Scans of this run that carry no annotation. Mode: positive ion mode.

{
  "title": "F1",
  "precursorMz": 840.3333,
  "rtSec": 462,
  "m_z": [840.333, 686.443, 819.804, 797.793, 826.073, 837.564, 826.333, 795.556, 797.538, 474.307],
  "rel": [100, 11, 8, 7, 6, 6, 5, 5, 5, 5]
}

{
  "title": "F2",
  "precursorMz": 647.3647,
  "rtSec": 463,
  "m_z": [647.363, 184.864, 268.979, 186.971, 609.428, 608.436, 254.967, 104.958, 172.954, 645.503],
  "rel": [100, 2, 2, 2, 1, 1, 1, 1, 1, 1]
}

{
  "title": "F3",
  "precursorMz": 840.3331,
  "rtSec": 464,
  "m_z": [840.333, 686.447, 797.793, 798.037, 826.070, 493.657, 801.037, 801.544, 493.322, 838.549],
  "rel": [100, 6, 6, 5, 5, 5, 5, 5, 4, 4]
}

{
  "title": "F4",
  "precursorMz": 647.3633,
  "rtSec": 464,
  "m_z": [647.363, 608.421, 104.958, 186.970, 172.953, 184.866, 645.524, 268.981, 609.423, 254.960],
  "rel": [100, 6, 4, 4, 3, 3, 2, 2, 2, 2]
}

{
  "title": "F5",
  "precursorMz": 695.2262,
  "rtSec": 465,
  "m_z": [695.224, 691.722, 691.963, 680.460, 680.714, 186.972, 692.470, 692.222, 681.209, 104.956],
  "rel": [100, 31, 22, 15, 15, 14, 13, 12, 12, 11]
}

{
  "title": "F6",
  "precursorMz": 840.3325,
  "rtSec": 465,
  "m_z": [840.333, 826.076, 825.817, 797.792, 686.441, 798.292, 826.323, 819.811, 186.968, 787.035],
  "rel": [100, 9, 9, 8, 7, 7, 6, 6, 5, 5]
}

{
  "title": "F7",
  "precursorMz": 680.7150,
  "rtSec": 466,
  "m_z": [680.714, 519.256, 186.971, 520.253, 551.325, 607.387, 268.981, 495.264, 583.392, 228.969],
  "rel": [100, 23, 12, 8, 7, 7, 5, 5, 5, 4]
}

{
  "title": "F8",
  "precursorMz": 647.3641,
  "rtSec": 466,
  "m_z": [647.363, 608.419, 104.957, 184.866, 186.973, 609.420, 254.965, 172.954, 266.874, 268.979],
  "rel": [100, 13, 5, 4, 3, 3, 2, 1, 1, 1]
}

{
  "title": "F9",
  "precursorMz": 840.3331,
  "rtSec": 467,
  "m_z": [840.332, 797.792, 826.074, 825.818, 583.387, 686.446, 820.052, 554.369, 687.441, 438.281],
  "rel": [100, 7, 6, 5, 5, 5, 5, 4, 4, 4]
}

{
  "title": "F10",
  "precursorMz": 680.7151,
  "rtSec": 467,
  "m_z": [680.712, 519.259, 607.389, 186.969, 268.984, 551.327, 520.262, 663.456, 495.263, 184.864],
  "rel": [100, 24, 12, 10, 9, 9, 8, 7, 7, 6]
}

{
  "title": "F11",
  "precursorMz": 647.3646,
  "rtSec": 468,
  "m_z": [647.365, 608.420, 609.430, 104.957, 186.970, 172.953, 645.552, 184.863, 160.988, 266.873],
  "rel": [100, 34, 13, 10, 7, 7, 6, 6, 5, 5]
}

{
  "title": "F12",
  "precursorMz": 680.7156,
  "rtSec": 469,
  "m_z": [680.713, 519.259, 186.972, 268.982, 254.963, 607.398, 520.262, 608.393, 104.958, 663.455],
  "rel": [100, 25, 13, 11, 8, 8, 7, 6, 6, 6]
}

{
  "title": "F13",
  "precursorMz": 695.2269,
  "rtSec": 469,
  "m_z": [695.225, 691.970, 691.724, 680.968, 692.471, 680.720, 680.460, 186.970, 692.226, 268.981],
  "rel": [100, 49, 29, 26, 22, 22, 19, 17, 17, 12]
}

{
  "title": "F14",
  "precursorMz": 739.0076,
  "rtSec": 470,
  "m_z": [739.005, 724.246, 735.501, 724.502, 735.753, 723.993, 724.750, 735.248, 736.005, 695.474],
  "rel": [100, 43, 43, 32, 29, 27, 22, 18, 15, 15]
}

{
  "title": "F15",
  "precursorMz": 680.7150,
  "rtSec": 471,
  "m_z": [680.714, 519.255, 551.326, 186.969, 104.956, 665.946, 607.391, 663.465, 520.256, 176.039],
  "rel": [100, 28, 10, 9, 8, 8, 7, 6, 6, 6]
}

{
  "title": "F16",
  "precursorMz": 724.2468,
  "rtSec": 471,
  "m_z": [685.438, 686.441, 724.246, 687.447],
  "rel": [100, 35, 20, 9]
}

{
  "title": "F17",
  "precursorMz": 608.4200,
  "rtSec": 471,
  "m_z": [608.420, 186.971, 104.956, 172.956, 268.980, 184.863, 301.197, 228.965, 214.948, 300.995],
  "rel": [100, 5, 5, 2, 2, 2, 1, 1, 1, 1]
}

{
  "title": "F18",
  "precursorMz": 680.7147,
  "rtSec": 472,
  "m_z": [680.714, 519.260, 268.982, 607.394, 186.971, 551.329, 228.965, 663.458, 608.405, 496.319],
  "rel": [100, 24, 12, 11, 8, 6, 6, 6, 5, 5]
}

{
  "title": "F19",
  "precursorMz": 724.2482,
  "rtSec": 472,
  "m_z": [685.437, 686.439, 724.246, 687.443],
  "rel": [100, 40, 24, 8]
}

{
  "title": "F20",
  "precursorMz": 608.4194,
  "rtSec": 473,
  "m_z": [608.420, 186.971, 104.956, 184.864, 228.962, 268.982, 176.038, 254.964, 605.428, 605.379],
  "rel": [100, 14, 7, 5, 4, 4, 3, 3, 2, 2]
}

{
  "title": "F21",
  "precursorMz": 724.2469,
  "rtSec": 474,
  "m_z": [685.437, 686.441, 724.246, 687.443],
  "rel": [100, 39, 22, 6]
}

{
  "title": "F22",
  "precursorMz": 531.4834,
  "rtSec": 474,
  "m_z": [531.484, 104.957, 458.391, 186.971, 460.412, 459.394, 123.085, 184.863, 392.341, 176.041],
  "rel": [100, 15, 11, 8, 6, 5, 4, 4, 4, 3]
}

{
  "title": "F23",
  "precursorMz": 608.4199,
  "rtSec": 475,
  "m_z": [608.420, 186.970, 104.956, 268.980, 605.412, 172.953, 605.532, 228.963, 254.962, 184.866],
  "rel": [100, 10, 8, 4, 3, 3, 3, 2, 2, 2]
}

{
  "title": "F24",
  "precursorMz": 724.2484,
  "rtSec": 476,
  "m_z": [685.437, 686.441, 724.247, 687.442],
  "rel": [100, 42, 22, 8]
}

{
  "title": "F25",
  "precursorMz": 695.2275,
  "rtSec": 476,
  "m_z": [695.223, 691.966, 680.718, 680.963, 186.970, 268.979, 691.727, 681.216, 691.473, 692.480],
  "rel": [100, 39, 29, 24, 22, 20, 19, 11, 10, 10]
}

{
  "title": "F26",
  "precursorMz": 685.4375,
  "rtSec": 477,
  "m_z": [685.438, 519.258, 186.970, 520.258, 268.980, 104.958],
  "rel": [100, 3, 1, 1, 1, 1]
}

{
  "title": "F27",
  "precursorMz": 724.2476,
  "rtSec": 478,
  "m_z": [685.437, 686.442, 724.247, 687.444],
  "rel": [100, 36, 18, 8]
}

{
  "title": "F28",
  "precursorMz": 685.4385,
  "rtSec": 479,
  "m_z": [685.438, 519.259, 520.262, 186.971, 268.983, 254.963, 647.361, 196.967],
  "rel": [100, 3, 1, 1, 1, 1, 1, 1]
}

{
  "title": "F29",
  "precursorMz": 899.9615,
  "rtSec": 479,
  "m_z": [899.960, 854.846, 855.348, 855.098, 840.336, 854.593, 840.587, 268.981, 840.834, 880.945],
  "rel": [100, 9, 8, 8, 7, 6, 4, 4, 4, 4]
}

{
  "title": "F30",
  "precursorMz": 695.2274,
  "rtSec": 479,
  "m_z": [695.225, 691.726, 692.225, 691.971, 186.970, 680.712, 680.463, 680.970, 254.962, 268.982],
  "rel": [100, 40, 30, 26, 22, 20, 17, 16, 16, 12]
}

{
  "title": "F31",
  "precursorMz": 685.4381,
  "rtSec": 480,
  "m_z": [685.438, 519.254, 520.260, 186.972, 268.981, 172.953, 683.428],
  "rel": [100, 2, 1, 1, 1, 1, 1]
}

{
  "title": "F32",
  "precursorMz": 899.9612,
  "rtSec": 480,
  "m_z": [899.963, 855.094, 840.582, 855.592, 880.613, 855.351, 840.329, 854.852, 840.839, 641.435],
  "rel": [100, 10, 10, 7, 6, 5, 5, 5, 5, 5]
}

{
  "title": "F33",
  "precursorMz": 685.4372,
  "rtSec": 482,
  "m_z": [685.437, 519.257, 104.956, 520.263, 186.971],
  "rel": [100, 2, 1, 1, 1]
}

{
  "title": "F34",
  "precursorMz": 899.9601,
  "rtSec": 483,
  "m_z": [899.960, 855.091, 854.841, 840.328, 854.593, 855.346, 855.595, 880.615, 840.588, 855.841],
  "rel": [100, 11, 10, 8, 8, 8, 6, 6, 6, 5]
}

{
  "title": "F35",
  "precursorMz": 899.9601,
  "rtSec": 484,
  "m_z": [899.960, 855.096, 840.333, 854.850, 840.582, 855.598, 854.588, 855.345, 880.948, 840.840],
  "rel": [100, 11, 8, 7, 7, 6, 6, 5, 4, 4]
}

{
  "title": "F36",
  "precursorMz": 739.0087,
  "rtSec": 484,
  "m_z": [739.006, 724.250, 735.505, 724.001, 695.219, 724.494, 186.969, 735.757, 735.261, 717.240],
  "rel": [100, 77, 53, 33, 25, 22, 20, 18, 18, 18]
}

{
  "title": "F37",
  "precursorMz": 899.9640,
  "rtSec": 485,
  "m_z": [899.963, 855.099, 854.847, 840.341, 840.840, 840.592, 854.598, 855.351, 855.602, 841.086],
  "rel": [100, 11, 10, 9, 7, 7, 7, 6, 5, 4]
}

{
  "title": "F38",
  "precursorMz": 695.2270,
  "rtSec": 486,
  "m_z": [695.227, 691.975, 186.972, 680.715, 692.232, 680.963, 680.466, 691.727, 254.969, 681.214],
  "rel": [100, 26, 20, 20, 19, 12, 12, 12, 9, 8]
}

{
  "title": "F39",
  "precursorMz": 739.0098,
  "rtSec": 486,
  "m_z": [739.010, 724.498, 735.509, 724.247, 723.995, 695.483, 735.754, 735.256, 695.227, 724.745],
  "rel": [100, 39, 36, 33, 29, 24, 23, 22, 21, 18]
}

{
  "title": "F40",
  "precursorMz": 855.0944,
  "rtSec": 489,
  "m_z": [855.093, 840.336, 840.838, 840.584, 851.597, 851.842, 841.082, 840.081, 851.337, 852.089],
  "rel": [100, 71, 57, 49, 46, 45, 42, 39, 35, 27]
}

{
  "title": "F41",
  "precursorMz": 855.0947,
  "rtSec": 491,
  "m_z": [855.093, 840.334, 840.585, 840.832, 840.081, 851.846, 851.591, 851.340, 852.092, 687.446],
  "rel": [100, 76, 63, 56, 54, 35, 35, 35, 31, 24]
}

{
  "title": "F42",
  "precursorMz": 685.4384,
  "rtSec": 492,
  "m_z": [685.438],
  "rel": [100]
}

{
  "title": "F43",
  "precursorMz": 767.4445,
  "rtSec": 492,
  "m_z": [685.438, 686.442, 687.444, 102.091, 724.249, 724.501, 764.520],
  "rel": [100, 55, 12, 12, 6, 5, 5]
}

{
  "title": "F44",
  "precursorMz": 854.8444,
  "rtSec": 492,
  "m_z": [854.845, 687.445, 840.584, 840.338, 851.588, 840.842, 851.334, 851.841, 840.081, 686.439],
  "rel": [100, 68, 63, 61, 50, 44, 39, 36, 36, 28]
}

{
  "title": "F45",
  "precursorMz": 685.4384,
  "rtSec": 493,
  "m_z": [685.438],
  "rel": [100]
}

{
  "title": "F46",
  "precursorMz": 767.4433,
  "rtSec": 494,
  "m_z": [685.438, 686.442, 687.443, 102.091],
  "rel": [100, 52, 12, 9]
}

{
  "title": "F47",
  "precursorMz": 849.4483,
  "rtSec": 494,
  "m_z": [685.438, 686.441, 687.443, 104.956],
  "rel": [100, 53, 12, 4]
}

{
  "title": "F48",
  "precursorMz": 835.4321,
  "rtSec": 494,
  "m_z": [685.438, 686.441, 687.444, 173.051],
  "rel": [100, 48, 11, 5]
}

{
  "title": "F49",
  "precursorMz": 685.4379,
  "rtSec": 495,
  "m_z": [685.437],
  "rel": [100]
}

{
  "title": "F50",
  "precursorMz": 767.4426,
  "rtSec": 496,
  "m_z": [685.437, 686.440, 687.443, 102.091],
  "rel": [100, 52, 10, 8]
}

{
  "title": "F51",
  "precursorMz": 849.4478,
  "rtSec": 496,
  "m_z": [685.438, 686.440, 687.446, 104.957],
  "rel": [100, 47, 12, 5]
}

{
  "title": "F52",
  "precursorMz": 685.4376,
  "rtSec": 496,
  "m_z": [685.437],
  "rel": [100]
}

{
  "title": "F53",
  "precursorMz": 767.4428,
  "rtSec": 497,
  "m_z": [685.437, 686.439, 687.442, 102.091],
  "rel": [100, 48, 12, 7]
}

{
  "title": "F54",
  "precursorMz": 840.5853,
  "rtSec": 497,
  "m_z": [840.584, 687.444, 686.437, 685.435, 175.008, 493.664, 176.989, 688.449, 493.327, 467.303],
  "rel": [100, 36, 25, 12, 8, 5, 5, 5, 5, 4]
}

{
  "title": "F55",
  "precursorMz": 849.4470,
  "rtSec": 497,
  "m_z": [685.436, 686.440, 687.441, 104.955],
  "rel": [100, 51, 12, 5]
}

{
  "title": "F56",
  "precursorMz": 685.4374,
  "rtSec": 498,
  "m_z": [685.437],
  "rel": [100]
}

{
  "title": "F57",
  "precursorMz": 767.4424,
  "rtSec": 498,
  "m_z": [685.437, 686.440, 687.443, 102.091],
  "rel": [100, 51, 11, 7]
}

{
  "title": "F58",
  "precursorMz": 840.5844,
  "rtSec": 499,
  "m_z": [840.582, 687.442, 686.438, 685.434, 175.008, 176.039, 551.372, 688.451, 473.975, 493.317],
  "rel": [100, 54, 35, 10, 9, 7, 6, 6, 5, 5]
}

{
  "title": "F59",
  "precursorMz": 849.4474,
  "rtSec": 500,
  "m_z": [685.438, 686.442, 687.447],
  "rel": [100, 43, 12]
}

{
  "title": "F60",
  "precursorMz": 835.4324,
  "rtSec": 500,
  "m_z": [685.438, 686.442, 687.443],
  "rel": [100, 47, 11]
}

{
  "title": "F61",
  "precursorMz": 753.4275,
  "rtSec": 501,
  "m_z": [685.437, 686.443, 687.445, 88.073],
  "rel": [100, 49, 13, 6]
}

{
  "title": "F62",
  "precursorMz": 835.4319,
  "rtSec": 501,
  "m_z": [685.437, 686.441, 687.446],
  "rel": [100, 44, 11]
}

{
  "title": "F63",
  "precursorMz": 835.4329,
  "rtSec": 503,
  "m_z": [685.437, 686.441, 687.445],
  "rel": [100, 44, 12]
}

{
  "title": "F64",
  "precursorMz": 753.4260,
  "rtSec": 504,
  "m_z": [685.436, 686.441, 687.444, 88.073],
  "rel": [100, 44, 12, 6]
}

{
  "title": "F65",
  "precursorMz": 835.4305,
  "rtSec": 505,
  "m_z": [685.437, 686.439, 687.439],
  "rel": [100, 49, 11]
}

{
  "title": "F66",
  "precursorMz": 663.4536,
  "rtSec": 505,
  "m_z": [495.263, 551.325, 496.265, 439.195, 607.389, 552.330, 440.199, 497.272, 383.136, 663.451],
  "rel": [100, 47, 40, 30, 29, 20, 13, 11, 10, 10]
}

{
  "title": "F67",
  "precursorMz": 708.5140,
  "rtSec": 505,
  "m_z": [495.260, 551.326, 607.390, 663.452, 496.262, 552.329, 608.393, 664.455, 439.198, 705.981],
  "rel": [100, 95, 89, 43, 39, 38, 32, 28, 23, 13]
}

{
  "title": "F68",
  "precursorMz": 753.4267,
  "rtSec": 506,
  "m_z": [685.437, 686.440, 687.445, 88.072],
  "rel": [100, 54, 12, 7]
}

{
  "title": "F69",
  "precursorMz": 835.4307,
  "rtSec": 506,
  "m_z": [685.437, 686.439, 687.444],
  "rel": [100, 48, 11]
}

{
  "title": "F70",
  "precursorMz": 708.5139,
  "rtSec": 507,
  "m_z": [495.263, 551.325, 607.390, 663.454, 552.328, 608.395, 496.266, 664.461, 439.202, 706.478],
  "rel": [100, 97, 71, 41, 39, 35, 32, 29, 18, 11]
}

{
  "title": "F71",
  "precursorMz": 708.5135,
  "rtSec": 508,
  "m_z": [551.327, 495.263, 607.391, 663.453, 608.392, 496.267, 439.201, 552.327, 706.233, 664.460],
  "rel": [100, 91, 67, 42, 29, 24, 24, 24, 21, 21]
}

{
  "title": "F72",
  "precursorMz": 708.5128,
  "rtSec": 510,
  "m_z": [551.327, 495.260, 607.390, 663.454, 706.231, 552.328, 706.480, 664.460, 608.393, 706.731],
  "rel": [100, 83, 70, 41, 31, 27, 23, 21, 19, 15]
}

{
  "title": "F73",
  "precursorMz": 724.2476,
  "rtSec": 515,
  "m_z": [685.437, 686.440, 724.246, 687.443],
  "rel": [100, 37, 11, 8]
}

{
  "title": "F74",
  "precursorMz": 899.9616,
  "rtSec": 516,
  "m_z": [899.959, 854.838, 855.350, 855.093, 854.590, 840.583, 855.596, 840.335, 496.322, 438.280],
  "rel": [100, 10, 10, 8, 7, 7, 7, 6, 4, 4]
}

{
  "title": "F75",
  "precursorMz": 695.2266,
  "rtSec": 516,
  "m_z": [695.226, 680.465, 680.716, 680.960, 691.969, 559.511, 409.256, 104.956, 467.302, 254.964],
  "rel": [100, 24, 21, 20, 16, 14, 13, 13, 10, 9]
}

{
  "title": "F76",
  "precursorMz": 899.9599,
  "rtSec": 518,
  "m_z": [899.958, 855.093, 855.343, 854.844, 496.327, 840.839, 840.333, 840.583, 583.384, 409.256],
  "rel": [100, 11, 8, 8, 7, 7, 5, 5, 4, 4]
}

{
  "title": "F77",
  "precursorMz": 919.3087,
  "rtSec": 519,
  "m_z": [919.308, 899.961, 899.627, 900.291, 254.963, 900.631, 855.344, 916.103, 583.383, 877.361],
  "rel": [100, 30, 19, 18, 10, 10, 7, 5, 5, 5]
}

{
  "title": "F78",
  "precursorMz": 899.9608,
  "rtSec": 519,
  "m_z": [899.960, 855.093, 854.843, 855.349, 855.595, 840.334, 854.589, 855.840, 380.236, 186.097],
  "rel": [100, 12, 9, 8, 6, 5, 5, 4, 4, 4]
}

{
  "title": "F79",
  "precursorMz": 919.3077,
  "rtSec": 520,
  "m_z": [919.306, 899.964, 900.298, 899.621, 900.628, 254.964, 900.964, 876.853, 612.920, 841.085],
  "rel": [100, 25, 20, 16, 14, 9, 8, 6, 6, 6]
}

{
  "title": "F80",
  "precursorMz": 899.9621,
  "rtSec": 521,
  "m_z": [899.961, 854.841, 855.096, 840.584, 855.357, 854.597, 855.599, 840.335, 409.260, 840.834],
  "rel": [100, 12, 11, 10, 8, 6, 6, 5, 5, 4]
}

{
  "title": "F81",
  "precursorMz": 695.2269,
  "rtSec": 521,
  "m_z": [695.225, 680.473, 680.702, 680.964, 409.259, 681.218, 679.461, 583.389, 104.956, 691.715],
  "rel": [100, 13, 10, 10, 9, 8, 8, 7, 6, 6]
}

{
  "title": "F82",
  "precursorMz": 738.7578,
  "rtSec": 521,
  "m_z": [738.758, 723.993, 724.248, 735.255, 724.497, 695.224, 703.420, 735.758, 694.968, 641.431],
  "rel": [100, 28, 25, 24, 21, 15, 14, 13, 11, 10]
}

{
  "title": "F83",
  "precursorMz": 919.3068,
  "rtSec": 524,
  "m_z": [919.309, 899.965, 899.620, 900.301, 900.622, 840.588, 878.092, 254.961, 104.956, 900.971],
  "rel": [100, 28, 19, 15, 7, 7, 7, 7, 6, 5]
}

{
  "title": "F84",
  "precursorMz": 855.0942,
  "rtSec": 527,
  "m_z": [855.091, 840.333, 840.586, 851.337, 851.589, 840.835, 851.841, 840.078, 852.589, 852.091],
  "rel": [100, 68, 62, 50, 44, 31, 22, 22, 16, 16]
}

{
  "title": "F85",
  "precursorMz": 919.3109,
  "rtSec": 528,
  "m_z": [919.309, 899.960, 900.295, 899.623, 900.635, 186.970, 641.436, 840.335, 877.110, 612.414],
  "rel": [100, 18, 15, 11, 10, 8, 8, 7, 6, 5]
}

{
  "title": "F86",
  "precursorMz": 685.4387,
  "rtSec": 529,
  "m_z": [685.438],
  "rel": [100]
}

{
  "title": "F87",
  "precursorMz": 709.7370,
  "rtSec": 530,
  "m_z": [709.740, 607.391, 706.233, 551.325, 663.456, 495.264, 706.485, 706.740, 695.222, 694.977],
  "rel": [100, 56, 54, 46, 45, 38, 35, 34, 23, 18]
}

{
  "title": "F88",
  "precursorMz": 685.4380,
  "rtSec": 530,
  "m_z": [685.438],
  "rel": [100]
}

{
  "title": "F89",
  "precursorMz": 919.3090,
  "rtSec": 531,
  "m_z": [919.309, 899.963, 899.636, 900.629, 900.293, 186.101, 525.347, 915.860, 554.370, 254.963],
  "rel": [100, 13, 12, 11, 11, 8, 8, 7, 7, 7]
}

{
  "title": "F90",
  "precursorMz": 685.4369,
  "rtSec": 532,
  "m_z": [685.437, 519.258],
  "rel": [100, 1]
}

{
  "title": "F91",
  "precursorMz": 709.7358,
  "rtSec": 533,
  "m_z": [709.734, 706.232, 706.484, 663.454, 607.389, 706.735, 695.224, 551.330, 706.982, 495.263],
  "rel": [100, 52, 49, 43, 42, 35, 28, 26, 20, 16]
}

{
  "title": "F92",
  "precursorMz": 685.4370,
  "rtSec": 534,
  "m_z": [685.436],
  "rel": [100]
}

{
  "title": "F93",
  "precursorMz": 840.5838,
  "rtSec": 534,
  "m_z": [840.584, 699.473, 837.812, 554.374, 438.276, 493.324, 670.457, 473.977, 641.431, 838.560],
  "rel": [100, 6, 6, 5, 5, 5, 5, 5, 4, 4]
}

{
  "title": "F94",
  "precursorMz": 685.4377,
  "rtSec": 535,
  "m_z": [685.438, 519.258],
  "rel": [100, 1]
}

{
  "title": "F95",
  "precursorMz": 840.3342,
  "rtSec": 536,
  "m_z": [840.334, 837.565, 435.278, 686.443, 473.975, 801.556, 474.306, 797.054, 641.432, 757.520],
  "rel": [100, 8, 8, 7, 6, 5, 5, 5, 4, 4]
}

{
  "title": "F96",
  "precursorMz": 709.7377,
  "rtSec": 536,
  "m_z": [709.733, 706.485, 663.452, 607.393, 706.732, 551.328, 706.232, 695.722, 694.981, 706.984],
  "rel": [100, 62, 43, 33, 30, 29, 27, 21, 20, 20]
}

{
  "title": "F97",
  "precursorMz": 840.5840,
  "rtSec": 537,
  "m_z": [840.585, 554.364, 641.936, 670.466, 493.322, 757.520, 826.069, 532.350, 435.281, 525.347],
  "rel": [100, 5, 5, 5, 5, 5, 4, 4, 4, 4]
}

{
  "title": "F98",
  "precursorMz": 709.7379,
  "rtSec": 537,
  "m_z": [709.738, 706.226, 663.453, 551.326, 706.732, 607.388, 706.479, 695.473, 495.261, 706.980],
  "rel": [100, 44, 35, 33, 33, 28, 25, 15, 15, 14]
}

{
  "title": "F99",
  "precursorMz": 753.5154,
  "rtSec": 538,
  "m_z": [685.433, 753.520, 686.446, 750.015, 749.760, 750.264, 709.987, 709.739, 738.508, 739.009],
  "rel": [100, 87, 45, 43, 28, 28, 22, 22, 21, 20]
}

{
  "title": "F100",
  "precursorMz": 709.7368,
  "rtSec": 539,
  "m_z": [709.735, 706.234, 706.482, 695.223, 607.388, 663.452, 551.329, 706.734, 695.479, 495.262],
  "rel": [100, 50, 36, 29, 25, 24, 21, 19, 15, 14]
}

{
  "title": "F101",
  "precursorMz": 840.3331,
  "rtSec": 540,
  "m_z": [840.333, 415.929, 728.497, 699.477, 686.443, 641.937, 532.358, 473.975, 823.309, 838.075],
  "rel": [100, 5, 5, 5, 5, 4, 4, 4, 4, 4]
}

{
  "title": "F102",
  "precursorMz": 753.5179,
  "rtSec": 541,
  "m_z": [685.440, 753.521, 686.439, 750.013, 749.761, 750.266, 738.762, 750.515, 88.073, 709.740],
  "rel": [100, 89, 71, 52, 32, 32, 29, 25, 20, 19]
}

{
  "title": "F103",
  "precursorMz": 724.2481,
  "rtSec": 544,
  "m_z": [685.437, 686.440, 724.247, 687.444],
  "rel": [100, 37, 20, 8]
}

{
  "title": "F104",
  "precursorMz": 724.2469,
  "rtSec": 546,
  "m_z": [685.437, 686.442, 724.247, 687.445],
  "rel": [100, 37, 16, 7]
}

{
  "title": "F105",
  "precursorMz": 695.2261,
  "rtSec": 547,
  "m_z": [695.226, 680.971, 583.392, 186.972, 409.261, 680.721, 680.457, 496.326, 380.235, 228.960],
  "rel": [100, 5, 5, 5, 4, 4, 3, 3, 3, 3]
}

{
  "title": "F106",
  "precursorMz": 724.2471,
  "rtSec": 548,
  "m_z": [685.436, 686.440, 724.247, 687.444, 720.990],
  "rel": [100, 37, 26, 8, 4]
}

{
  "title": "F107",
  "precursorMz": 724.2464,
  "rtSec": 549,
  "m_z": [685.438, 686.439, 724.247, 687.443, 720.990, 721.244],
  "rel": [100, 35, 25, 7, 5, 4]
}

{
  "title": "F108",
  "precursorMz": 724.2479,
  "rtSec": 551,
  "m_z": [685.437, 686.442, 724.249, 687.446, 709.733, 720.742, 721.244],
  "rel": [100, 48, 29, 9, 7, 5, 5]
}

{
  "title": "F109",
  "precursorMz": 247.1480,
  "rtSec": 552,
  "m_z": [124.054, 148.058, 184.862, 165.088, 107.025, 125.057],
  "rel": [100, 23, 15, 8, 7, 4]
}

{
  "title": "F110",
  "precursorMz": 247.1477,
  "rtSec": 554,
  "m_z": [124.054, 148.057, 165.086, 107.024, 184.862],
  "rel": [100, 19, 12, 8, 5]
}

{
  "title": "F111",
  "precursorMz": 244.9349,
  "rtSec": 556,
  "m_z": [124.054, 148.057, 165.084, 80.907, 104.956, 107.024, 83.020, 184.864],
  "rel": [100, 21, 11, 8, 6, 6, 5, 5]
}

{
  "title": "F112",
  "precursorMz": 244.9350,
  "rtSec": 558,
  "m_z": [124.054, 148.058, 107.025, 80.907, 165.086, 184.863, 83.020, 125.058],
  "rel": [100, 23, 11, 10, 8, 7, 6, 5]
}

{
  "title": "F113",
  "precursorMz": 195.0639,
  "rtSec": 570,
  "m_z": [138.035, 132.927, 150.939, 195.063, 72.894, 110.036, 142.924, 114.913, 70.915, 123.010],
  "rel": [100, 80, 67, 28, 25, 19, 18, 15, 11, 11]
}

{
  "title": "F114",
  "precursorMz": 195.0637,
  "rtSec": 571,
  "m_z": [132.927, 150.940, 138.035, 72.895, 142.924, 70.915, 110.036, 155.945, 114.913, 173.959],
  "rel": [100, 94, 48, 33, 24, 21, 15, 14, 13, 13]
}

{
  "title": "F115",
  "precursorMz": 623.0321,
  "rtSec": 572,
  "m_z": [540.003, 623.031, 477.984, 558.014, 475.989, 393.961, 455.981, 413.970, 415.966, 331.941],
  "rel": [100, 81, 40, 36, 24, 23, 19, 14, 12, 10]
}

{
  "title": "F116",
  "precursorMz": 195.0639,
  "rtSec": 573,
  "m_z": [132.926, 150.940, 72.895, 138.035, 142.923, 70.915, 155.946, 114.914, 110.036, 111.949],
  "rel": [100, 88, 31, 30, 24, 15, 12, 11, 11, 11]
}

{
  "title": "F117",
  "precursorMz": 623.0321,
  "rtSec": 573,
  "m_z": [540.003, 623.031, 477.984, 558.015, 475.988, 393.963, 455.982, 413.970, 415.964, 331.941],
  "rel": [100, 73, 35, 31, 23, 20, 19, 13, 13, 12]
}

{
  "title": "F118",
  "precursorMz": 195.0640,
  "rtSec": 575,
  "m_z": [132.927, 150.940, 138.035, 72.894, 142.924, 70.915, 155.945, 114.914, 168.952, 90.909],
  "rel": [100, 96, 35, 30, 25, 22, 13, 13, 11, 10]
}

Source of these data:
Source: Paenibacillus
Mass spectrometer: impact HD
Study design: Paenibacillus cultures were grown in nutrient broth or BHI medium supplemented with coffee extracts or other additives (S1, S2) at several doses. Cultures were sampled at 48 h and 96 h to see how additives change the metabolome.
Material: bacterial culture extract
Medium: Nutrient Broth
Time: 96 h
Treatment: coffee extract
Title: Paenibacillus spp with coffee extracts Pilot 1
